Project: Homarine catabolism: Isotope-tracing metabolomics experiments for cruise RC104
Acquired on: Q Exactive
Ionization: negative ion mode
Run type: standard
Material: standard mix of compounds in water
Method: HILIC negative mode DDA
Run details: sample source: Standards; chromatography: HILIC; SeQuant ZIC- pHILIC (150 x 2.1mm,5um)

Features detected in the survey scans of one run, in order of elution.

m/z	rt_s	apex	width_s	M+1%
66.009	551	2.3e4	9	-
135.029	551	2.0e4	18	-
144.056	551	1.9e4	9	-
173.082	551	1.5e4	20	-
212.237	552	5.4e4	14	-
212.017	552	4.2e4	51	-
123.019	552	1.5e4	35	-
119.975	552	1.1e4	10	-
73.028	554	6.5e4	218	-
211.911	554	5.6e4	21	-
212.123	554	2.2e4	20	-
178.815	554	1.6e4	23	-
61.991	554	1.6e4	15	-
124.000	554	1.2e4	20	-
61.998	555	3.5e4	32	-
87.007	555	2.4e4	6	-
194.998	555	1.8e4	20	-
152.034	555	1.7e4	12	-
61.984	555	1.6e4	12	-
114.901	555	1.4e4	20	-
291.981	556	1.9e4	14	-
135.035	556	1.5e4	39	-
61.036	558	4.8e4	36	-
63.991	558	2.2e4	55	-
94.963	558	2.2e4	32	-
212.124	558	1.7e4	8	-
160.948	558	1.4e4	11	-
211.280	559	6.1e4	17	-
107.043	559	6.1e4	7	-
131.035	559	6.0e4	17	-
212.873	559	5.9e4	16	-
159.067	559	4.1e4	4	-
90.008	559	2.8e4	5	-
116.024	559	2.4e4	13	-
268.071	559	1.9e4	13	-
161.045	559	1.9e4	18	-
94.913	559	1.7e4	9	-
127.050	559	1.5e4	7	-
82.048	559	1.4e4	27	-
336.327	559	1.2e4	21	-
